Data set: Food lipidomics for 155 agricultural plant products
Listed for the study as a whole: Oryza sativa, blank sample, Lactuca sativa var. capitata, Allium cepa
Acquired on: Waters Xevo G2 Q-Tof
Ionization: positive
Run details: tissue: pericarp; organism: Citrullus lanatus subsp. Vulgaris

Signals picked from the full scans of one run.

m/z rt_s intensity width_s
1055.775 395 1.7e3 3
1050.819 396 7.0e3 5
872.582 396 3.4e3 4
873.559 396 2.0e3 3
696.686 397 6.5e3 4
873.583 397 1.5e3 7
1462.974 398 1.5e3 11
865.688 398 1.7e3 4
860.732 399 1.1e4 5
1000.803 399 3.7e3 5
865.699 401 1.8e3 4
1026.820 402 2.4e3 5
749.624 404 2.1e3 5
737.737 406 1.7e3 4
391.283 407 2.1e3 105
391.287 408 2.2e3 2
169.134 410 1.9e3 28
1052.835 411 3.4e3 6
437.471 411 2.1e3 6
1053.856 412 1.6e3 2
753.673 414 2.7e3 3
864.628 415 3.2e3 5
865.634 416 2.2e3 4
609.616 418 2.2e4 5
654.674 418 1.5e3 6
668.685 419 3.4e3 5
391.287 424 1.8e3 3
550.555 425 2.8e3 5
766.647 425 1.6e3 3
748.619 425 1.5e3 4
826.664 427 2.1e3 4
882.697 427 1.5e3 6
812.653 428 6.3e4 5
854.693 428 1.4e4 5
853.678 428 1.2e4 5
795.626 428 1.0e4 5
197.081 428 5.1e3 5
840.682 428 4.5e3 5
903.525 428 3.9e3 5
901.526 428 3.3e3 8
787.453 428 2.2e3 5
827.681 428 1.5e3 5
698.588 429 2.0e4 6
789.457 429 2.6e3 8
768.663 431 1.8e4 7
857.533 431 5.6e3 7
749.624 431 2.3e3 5
828.641 431 2.2e3 18
409.378 431 1.6e3 8
890.722 433 6.5e4 5
623.631 433 1.0e4 5
932.763 433 9.6e3 6
750.630 433 5.7e3 8
918.751 433 3.7e3 5
893.733 433 3.0e3 4
895.680 433 2.6e3 4
904.742 434 1.6e3 4
960.773 434 1.6e3 4
871.587 437 1.6e3 2
867.731 441 2.0e3 5
871.574 441 1.8e3 25
866.724 442 4.4e3 6
465.501 442 2.1e3 6
616.567 444 2.0e3 4
169.134 444 1.8e3 87
659.628 444 4.0e3 5
637.648 445 1.3e5 5
696.717 445 1.2e4 6
682.706 445 5.8e3 6
695.700 445 5.3e3 6
654.673 445 5.1e3 4
668.691 445 2.5e3 5
724.711 445 1.9e3 6
892.739 448 8.9e4 5
934.778 448 1.2e4 5
933.767 448 7.4e3 7
897.697 448 3.8e3 5
920.766 448 3.1e3 6
962.784 448 2.0e3 6
920.795 448 1.6e3 8
1008.829 450 1.5e3 8
916.794 453 1.7e3 6
535.426 453 1.8e3 10
705.626 453 1.5e3 8
704.635 454 3.6e3 8
671.616 456 1.6e3 8
706.650 457 2.6e3 3
672.594 457 1.5e3 3
630.583 457 7.2e3 5
672.625 457 2.2e3 4
613.549 458 1.8e3 6
651.664 458 9.2e3 4
652.662 460 6.9e3 8
868.737 462 4.6e4 6
910.775 462 6.7e3 6
909.769 462 6.0e3 7
694.614 462 1.9e3 6
635.638 462 1.8e3 7
654.615 463 2.3e3 8
894.752 465 5.9e4 6
536.436 465 3.6e4 13
936.790 465 8.2e3 4
935.777 465 6.3e3 7
922.787 465 2.5e3 6
535.429 465 2.5e3 11
899.711 465 1.7e3 6
924.780 465 1.5e3 6
1212.965 469 2.2e3 5
880.721 470 3.1e3 6
994.870 470 1.6e3 5
147.931 470 1.5e3 13
665.678 471 2.3e4 5
644.597 471 5.4e3 6
724.753 471 2.7e3 5
706.650 471 2.6e3 7
723.728 471 1.9e3 5
750.636 471 1.9e3 7
766.647 473 1.4e5 5
857.519 473 1.5e4 8
855.518 473 1.3e4 6
808.686 473 7.3e3 5
749.621 473 4.5e3 7
844.735 473 2.8e3 6
794.680 474 3.5e3 8
807.673 474 2.2e3 8
795.699 474 1.5e3 10
882.758 475 1.5e3 8
704.634 476 3.7e3 7
912.790 478 8.9e3 7
409.380 478 1.9e3 9
870.751 478 5.4e4 5
911.779 478 7.3e3 7
899.781 478 2.8e3 6
875.706 478 2.5e3 7
940.799 478 2.2e3 6
884.767 478 1.5e3 7
912.799 479 8.9e3 7
944.821 479 2.2e3 5
896.768 481 2.0e4 5
670.613 481 2.0e3 6
794.717 481 2.0e3 4
938.806 482 5.0e3 5
924.804 482 1.6e3 5
641.588 485 3.3e3 5
820.738 485 1.6e3 8
658.611 486 1.9e4 5
700.652 486 5.5e3 5
699.638 486 4.4e3 4
641.583 486 3.6e3 6
686.643 486 2.1e3 5
937.801 488 2.8e3 12
782.719 488 2.1e3 11
680.691 488 2.1e3 12
704.633 490 3.6e3 7
1240.991 490 1.5e3 5
684.638 490 1.9e3 5
884.767 490 1.4e3 5
409.382 491 3.3e3 6
682.647 491 6.9e3 5
809.739 491 1.4e3 7
966.822 492 2.5e3 7
808.736 493 2.1e3 9
887.770 493 1.9e3 6
846.751 494 1.6e4 5
888.786 494 2.8e3 5
887.784 494 2.7e3 4
684.666 494 1.6e3 6
872.766 495 2.5e4 6
914.808 495 4.9e3 6
693.710 496 1.9e4 6
913.795 496 3.5e3 7
752.774 497 2.5e3 5
899.789 499 3.3e3 4
796.737 501 3.8e3 6
391.280 501 1.6e3 2
672.627 502 2.2e3 4
940.823 504 3.7e3 5
939.807 504 2.4e3 3
898.783 504 1.5e4 6
688.601 505 3.2e3 7
391.283 507 2.0e3 15
994.858 507 1.9e3 5
822.753 508 3.2e3 8
170.130 508 1.5e3 17
707.724 510 1.6e3 6
848.767 511 1.2e4 6
890.808 511 3.1e3 5
889.795 512 1.9e3 6
850.773 513 2.6e3 8
810.752 514 2.7e3 3
687.641 515 7.4e3 6
729.692 515 1.6e3 5
686.642 516 1.7e4 5
746.675 516 1.6e3 7
704.631 517 7.6e3 8
728.680 517 4.0e3 6
669.616 517 2.0e3 5
395.370 517 1.8e3 5
727.670 517 3.9e3 6
673.592 517 2.6e3 5
